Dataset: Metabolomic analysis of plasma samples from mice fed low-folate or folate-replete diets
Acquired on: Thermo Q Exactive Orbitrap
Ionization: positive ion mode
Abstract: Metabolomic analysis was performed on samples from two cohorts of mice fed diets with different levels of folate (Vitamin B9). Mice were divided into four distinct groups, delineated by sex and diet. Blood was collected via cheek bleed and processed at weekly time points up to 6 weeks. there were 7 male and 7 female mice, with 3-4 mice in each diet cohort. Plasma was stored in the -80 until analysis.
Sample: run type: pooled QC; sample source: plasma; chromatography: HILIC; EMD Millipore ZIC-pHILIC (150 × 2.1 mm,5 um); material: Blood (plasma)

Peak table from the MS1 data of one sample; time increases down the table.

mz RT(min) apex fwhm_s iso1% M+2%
115.050 7.79 2.7e5 15 - -
128.071 7.79 1.5e5 15 - -
107.595 7.79 1.2e5 14 - -
813.682 7.79 1.1e5 15 - -
871.726 7.81 6.6e5 13 - -
970.030 7.81 6.2e5 12 - -
871.627 7.81 5.8e5 13 - -
968.028 7.81 3.1e5 41 - -
972.916 7.81 2.9e5 21 - -
784.257 7.81 2.1e5 14 - -
90.055 7.81 1.5e5 7 - -
107.830 7.81 1.3e5 22 - -
875.231 7.83 1.0e6 34 - -
794.300 7.83 9.5e5 8 - -
972.144 7.83 3.4e5 28 - -
872.327 7.83 2.8e5 17 - -
783.382 7.85 4.7e5 18 - -
966.689 7.85 3.8e5 15 - -
960.692 7.85 1.7e5 15 - -
875.530 7.87 7.0e5 17 - -
971.253 7.87 5.0e5 24 - -
871.424 7.87 2.9e5 21 - -
165.088 7.87 1.4e5 17 - -
972.803 7.89 6.7e5 7 - -
794.117 7.89 5.4e5 14 - -
875.729 7.89 4.4e5 30 - -
794.390 7.89 4.1e5 39 - -
973.141 7.89 4.0e5 13 - -
162.133 7.89 3.2e5 8 - -
972.033 7.89 2.6e5 26 - -
781.502 7.89 2.6e5 13 - -
123.040 7.89 2.4e5 19 - -
948.464 7.89 1.8e5 15 - -
794.207 7.91 5.3e5 11 - -
826.266 7.91 4.1e5 11 - -
893.718 7.91 4.0e5 10 - -
291.118 7.91 3.2e5 15 - -
133.061 7.91 3.1e5 12 - -
743.840 7.91 2.8e5 11 - -
168.138 7.91 2.6e5 20 - -
180.069 7.91 2.5e5 11 - -
130.050 7.91 2.2e5 12 - -
257.149 7.91 1.8e5 72 - -
873.929 7.93 1.1e6 20 - -
875.131 7.93 8.0e5 30 - -
969.251 7.93 7.0e5 31 - -
144.066 7.93 6.9e5 14 - -
676.083 7.93 5.7e5 19 - -
794.480 7.93 5.0e5 18 - -
875.828 7.93 4.8e5 17 - -
872.227 7.93 4.1e5 15 - -
102.091 7.93 2.9e5 13 - -
218.114 7.93 2.8e5 18 - -
963.581 7.93 2.2e5 24 - -
423.183 7.93 2.1e5 50 - -
676.220 7.95 9.8e5 8 - -
874.028 7.95 6.1e5 36 - -
445.164 7.95 5.2e5 46 - -
972.367 7.95 3.9e5 31 93 -
972.478 7.95 3.8e5 24 - -
874.692 7.95 2.9e5 18 218 -
826.325 7.95 2.4e5 11 - -
860.622 7.95 2.4e5 19 - -
85.028 7.95 1.9e5 11 - -
873.229 7.97 1.1e6 25 165 -
875.331 7.97 9.5e5 30 - -
162.124 7.97 6.9e5 10 - -
826.379 7.97 3.9e5 23 - -
362.138 7.97 2.8e5 27 - -
735.393 7.97 2.6e5 11 - -
927.685 7.97 2.2e5 12 - -
251.054 7.97 1.7e5 49 - -
162.165 7.99 9.9e5 12 - -
743.741 7.99 6.4e5 26 - -
871.827 7.99 6.4e5 7 - -
872.129 7.99 5.8e5 5 - -
874.930 7.99 5.6e5 37 137 -
646.646 7.99 4.2e5 12 - -
708.515 7.99 4.1e5 17 - -
301.083 7.99 3.3e5 11 - -
874.831 7.99 2.9e5 12 - -
405.199 7.99 2.3e5 30 - -
832.582 7.99 1.8e5 32 - -
646.819 8.01 4.4e5 10 - -
871.524 8.01 3.7e5 25 - -
128.953 8.01 3.5e5 26 - -
836.607 8.01 3.1e5 14 - -
215.139 8.01 3.1e5 18 - -
134.081 8.01 2.9e5 19 - -
86.096 8.01 1.9e5 17 - -
244.079 8.01 1.6e5 13 - -
248.170 8.01 1.6e5 46 - -
708.372 8.03 9.6e5 14 - -
743.590 8.03 6.4e5 12 - -
875.629 8.03 6.3e5 18 - -
144.102 8.03 5.7e5 12 - -
826.098 8.03 4.7e5 7 - -
782.779 8.03 4.7e5 21 - -
874.127 8.03 3.9e5 24 - -
743.491 8.03 3.9e5 26 - -
972.256 8.03 3.3e5 12 165 -
784.132 8.03 2.7e5 31 - -
150.027 8.03 1.8e5 45 - -
313.176 8.03 1.7e5 20 - -
874.575 8.05 5.9e5 5 - -
743.542 8.05 4.6e5 19 - -
646.733 8.05 4.4e5 13 - -
166.123 8.05 2.4e5 26 - -
290.160 8.05 2.2e5 8 - -
150.058 8.05 1.7e5 7 - -
315.082 8.07 6.6e5 13 - -
266.111 8.07 4.8e5 17 - -
794.116 8.07 4.1e5 10 - -
190.119 8.07 2.2e5 6 - -
262.129 8.07 1.8e5 5 - -
396.916 8.07 1.2e5 10 - -
236.073 8.09 4.9e5 60 - -
793.934 8.09 3.8e5 10 - -
826.153 8.09 3.6e5 5 - -
212.109 8.09 2.4e5 19 - -
129.066 8.09 1.9e5 7 - -
929.297 8.09 1.5e5 10 - -
708.181 8.11 8.3e5 7 - -
212.087 8.11 6.1e5 17 - -
303.118 8.11 2.4e5 8 - -
708.039 8.11 2.1e5 12 - -
206.045 8.11 2.1e5 18 - -
277.089 8.11 1.9e5 6 - -
204.056 8.11 1.9e5 12 - -
646.863 8.15 5.0e5 13 - -
344.134 8.15 3.3e5 11 - -
646.688 8.15 3.1e5 13 - -
715.898 8.15 2.2e5 5 - -
385.128 8.15 2.0e5 7 - -
366.116 8.15 1.8e5 7 - -
708.324 8.17 7.0e5 10 - -
708.277 8.17 6.8e5 24 - -
782.831 8.17 5.9e5 11 - -
826.045 8.17 3.3e5 21 - -
969.363 8.17 3.0e5 11 - -
826.267 8.17 2.8e5 14 - -
743.790 8.19 7.2e5 10 - -
112.076 8.19 5.6e5 13 - -
743.892 8.19 4.1e5 19 - -
781.141 8.19 1.9e5 8 - -
84.081 8.19 1.4e5 8 - -
675.991 8.21 3.8e5 22 - -
676.264 8.23 6.6e5 13 - -
708.134 8.23 5.2e5 7 - -
853.620 8.23 2.7e5 9 - -
874.516 8.23 2.7e5 13 - -
365.173 8.23 1.5e5 7 - -
803.289 8.25 2.3e5 7 - -
173.092 8.27 9.7e5 13 - -
172.067 8.27 3.6e5 9 - -
742.289 8.27 3.4e5 22 - -
988.588 8.27 2.5e5 34 - -
646.949 8.27 2.4e5 21 - -
74.024 8.27 2.3e5 9 - -
123.040 8.27 2.2e5 27 - -
210.017 8.27 1.9e5 7 - -
708.706 8.27 1.9e5 7 - -
204.009 8.27 1.9e5 6 - -
676.173 8.29 9.2e5 9 - -
207.124 8.29 1.5e5 8 - -
890.032 8.29 1.4e5 7 - -
676.218 8.31 9.8e5 8 - -
676.128 8.31 8.0e5 24 - -
782.620 8.31 4.2e5 19 - -
874.634 8.31 3.0e5 9 - -
744.585 8.31 1.8e5 8 - -
674.852 8.33 5.1e5 14 - -
212.999 8.33 4.4e5 8 - -
826.211 8.33 4.4e5 29 - -
782.884 8.33 4.4e5 24 - -
706.799 8.33 2.7e5 11 - -
743.940 8.33 2.7e5 19 - -
803.173 8.33 2.5e5 11 - -
874.752 8.33 2.4e5 16 - -
269.111 8.33 2.2e5 9 - -
735.729 8.33 1.7e5 7 - -
193.134 8.33 1.5e5 13 - -
708.229 8.35 5.6e5 44 - -
303.118 8.35 1.8e5 8 - -
136.022 8.35 1.3e5 19 - -
106.089 8.37 7.1e5 18 - -
822.960 8.37 3.6e5 8 - -
106.091 8.37 3.1e5 15 - -
706.846 8.37 2.9e5 11 - -
106.092 8.37 2.7e5 8 - -
910.395 8.37 2.1e5 9 - -
229.129 8.37 1.8e5 11 - -
988.366 8.37 1.7e5 5 - -
706.941 8.39 2.7e5 12 - -
277.089 8.39 2.3e5 9 - -
520.274 8.39 2.0e5 16 - -
209.035 8.39 1.9e5 5 - -
106.115 8.41 5.4e5 14 - -
70.065 8.41 4.3e5 16 - -
803.524 8.41 3.4e5 16 - -
910.328 8.41 2.7e5 16 - -
706.894 8.41 2.7e5 34 - -
169.036 8.41 2.5e5 8 - -
743.541 8.42 5.7e5 5 - -
247.058 8.42 5.5e5 8 - -
743.841 8.42 5.2e5 21 - -
168.077 8.42 5.1e5 11 - -
853.557 8.42 4.3e5 18 - -
782.725 8.42 4.0e5 8 - -
348.176 8.42 4.0e5 18 - -
782.938 8.42 4.0e5 25 - -
782.674 8.42 3.7e5 44 - -
803.466 8.42 3.0e5 14 - -
276.144 8.42 2.7e5 6 - -
269.039 8.42 2.4e5 5 - -
989.032 8.42 2.3e5 21 - -
645.426 8.42 2.2e5 11 - -
383.203 8.42 1.9e5 11 - -
334.139 8.44 5.7e5 12 - -
988.922 8.44 4.9e5 20 - -
271.092 8.44 4.9e5 11 - -
106.116 8.44 4.0e5 13 - -
107.092 8.44 2.4e5 16 - -
106.090 8.46 1.0e6 14 - -
708.420 8.46 7.5e5 6 - -
108.090 8.46 6.2e5 14 - -
106.057 8.46 5.6e5 14 - -
107.083 8.46 5.0e5 13 - -
181.033 8.46 4.8e5 13 - -
826.043 8.46 3.6e5 16 - -
988.477 8.46 2.7e5 18 - -
181.008 8.46 2.4e5 5 - -
173.154 8.46 1.6e5 11 - -
260.124 8.46 1.5e5 13 - -
90.055 8.48 7.9e5 9 - -
203.015 8.48 7.7e5 13 - -
139.050 8.48 4.1e5 14 - -
676.309 8.48 3.8e5 5 - -
127.050 8.48 3.6e5 11 - -
203.103 8.48 3.2e5 18 - -
188.103 8.48 3.1e5 12 - -
890.032 8.48 2.4e5 16 - -
674.899 8.48 2.2e5 9 - -
853.494 8.50 4.1e5 23 - -
889.930 8.50 3.8e5 16 - -
781.862 8.50 3.5e5 11 - -
176.128 8.50 3.0e5 9 - -
743.441 8.50 2.6e5 31 - -
207.124 8.50 1.3e5 18 - -
749.944 8.50 1.2e5 9 - -
262.128 8.52 5.5e5 11 - -
683.266 8.52 3.3e5 9 - -
346.160 8.52 1.8e5 9 - -
233.063 8.52 1.4e5 11 - -
708.183 8.54 4.9e5 8 - -
988.699 8.54 3.8e5 22 - -
826.323 8.54 3.5e5 12 - -
651.144 8.54 2.3e5 5 - -
789.362 8.54 2.0e5 12 - -
134.081 8.56 8.5e5 13 - -
148.097 8.56 7.8e5 12 - -
782.777 8.56 3.6e5 8 - -
853.431 8.56 3.2e5 14 - -
205.118 8.56 2.9e5 16 - -
219.026 8.56 2.8e5 13 - -
782.012 8.56 2.1e5 8 - -
744.774 8.56 2.1e5 20 - -
361.171 8.56 1.8e5 9 - -
126.895 8.56 1.7e5 8 - -
142.086 8.56 1.3e5 12 - -
874.693 8.58 3.5e5 20 - -
212.176 8.58 3.2e5 24 - -
124.897 8.58 1.8e5 7 - -
244.079 8.58 1.7e5 14 - -
146.081 8.58 1.3e5 11 - -
163.060 8.60 8.6e5 9 - -
212.103 8.60 5.3e5 15 - -
669.179 8.60 4.2e5 20 - -
247.140 8.60 3.1e5 9 - -
159.051 8.60 2.6e5 5 - -
295.129 8.60 2.6e5 7 - -
318.938 8.60 2.4e5 5 - -
385.003 8.60 2.1e5 7 - -
743.990 8.60 2.0e5 5 - -
129.066 8.60 1.5e5 9 - -
749.842 8.60 1.4e5 12 - -
391.960 8.60 1.4e5 5 - -
825.987 8.62 3.0e5 23 - -
187.108 8.62 2.9e5 13 - -
844.311 8.62 1.7e5 8 - -
154.097 8.62 1.5e5 7 - -
313.983 8.64 5.2e5 8 - -
743.541 8.64 4.5e5 6 - -
744.631 8.64 3.9e5 20 - -
248.113 8.64 2.9e5 11 - -
322.106 8.64 2.6e5 11 - -
683.314 8.64 2.6e5 8 - -
80.948 8.64 2.4e5 11 - -
169.036 8.64 2.3e5 7 - -
826.267 8.66 4.5e5 22 - -
369.351 8.66 1.6e5 8 - -
125.090 8.66 1.1e5 9 - -
380.048 8.68 8.7e5 10 - -
398.058 8.68 2.0e5 8 - -
379.051 8.70 2.1e5 7 - -
136.022 8.70 1.4e5 11 - -
750.093 8.70 1.4e5 8 - -
450.047 8.72 1.9e5 8 - -
338.050 8.74 9.0e5 9 - -
715.062 8.74 8.7e5 8 - -
711.068 8.74 8.4e5 9 - -
340.047 8.74 8.3e5 9 - -
446.053 8.74 7.9e5 9 - -
444.056 8.74 6.7e5 8 - -
490.120 8.74 5.8e5 9 - -
336.053 8.74 5.5e5 9 - -
448.050 8.74 5.0e5 9 - -
709.071 8.74 4.5e5 8 - -
717.059 8.74 4.5e5 8 - -
285.047 8.74 4.4e5 7 - -
501.054 8.74 4.3e5 8 - -
497.059 8.74 4.2e5 8 - -
179.041 8.74 3.9e5 7 - -
177.043 8.74 3.8e5 9 - -
342.044 8.74 3.4e5 8 - -
442.059 8.74 3.0e5 8 - -
391.052 8.74 2.7e5 7 - -
393.050 8.74 2.6e5 8 - -
503.050 8.74 2.6e5 7 - -
714.373 8.74 2.4e5 13 - -
283.050 8.74 2.3e5 7 - -
287.044 8.74 2.1e5 7 - -
719.056 8.74 2.0e5 6 - -
276.074 8.74 1.6e5 6 - -
173.154 8.74 1.6e5 8 - -
162.076 8.76 9.9e5 8 - -
234.097 8.76 7.6e5 8 - -
499.057 8.76 6.4e5 9 - -
144.066 8.76 5.6e5 14 - -
127.039 8.76 5.5e5 8 - -
333.098 8.76 4.1e5 6 - -
97.028 8.76 3.9e5 6 - -
287.129 8.76 3.9e5 7 - -
489.123 8.76 3.7e5 9 - -
216.086 8.76 2.9e5 5 - -
264.108 8.76 2.7e5 12 - -
368.135 8.76 2.7e5 5 - -
256.115 8.76 2.5e5 6 - -
109.028 8.76 1.8e5 7 - -
85.028 8.78 1.0e6 7 - -
213.094 8.78 6.3e5 17 - -
822.908 8.78 6.2e5 7 - -
130.050 8.78 2.9e5 9 - -
174.076 8.78 2.6e5 9 - -
189.123 8.78 2.5e5 6 - -
315.088 8.78 2.1e5 6 - -
495.075 8.79 1.1e6 6 - -
104.071 8.79 8.6e5 10 - -
383.115 8.79 8.1e5 7 - -
323.000 8.79 7.1e5 7 - -
494.079 8.79 5.2e5 7 - -
782.725 8.79 5.0e5 14 - -
868.514 8.79 4.7e5 13 - -
882.168 8.79 4.1e5 6 - -
781.760 8.79 3.6e5 8 - -
230.113 8.79 2.7e5 6 - -
274.090 8.81 6.6e5 9 - -
218.150 8.81 5.3e5 7 - -
304.100 8.81 5.2e5 9 - -
822.854 8.81 5.1e5 7 - -
929.366 8.81 3.7e5 13 - -
393.105 8.81 3.7e5 6 - -
653.519 8.81 2.8e5 12 - -
602.189 8.83 1.1e6 25 - -
853.619 8.83 5.9e5 7 - -
759.212 8.83 5.8e5 6 - -
308.114 8.83 5.1e5 7 - -
219.026 8.83 5.1e5 5 - -
487.181 8.83 3.8e5 6 - -
219.134 8.83 3.3e5 6 - -
873.427 8.85 8.2e5 6 - -
826.378 8.85 8.0e5 9 - -
84.044 8.85 6.1e5 8 - -
469.078 8.85 4.7e5 8 - -
868.455 8.85 4.6e5 8 - -
259.025 8.85 3.6e5 5 - -
408.078 8.85 3.3e5 7 - -
124.999 8.87 8.5e5 6 - -
789.467 8.87 7.0e5 15 - -
385.003 8.87 5.1e5 35 - -
445.163 8.87 5.1e5 15 - -
373.067 8.87 3.7e5 6 - -
82.052 8.91 5.7e5 5 - -
187.070 8.93 9.3e5 12 - -
803.349 8.93 8.6e5 16 - -
367.164 8.93 7.7e5 13 - -
968.694 8.93 6.4e5 6 - -
968.474 8.93 5.7e5 12 - -
782.012 8.93 5.5e5 8 - -
93.045 8.93 4.4e5 9 - -
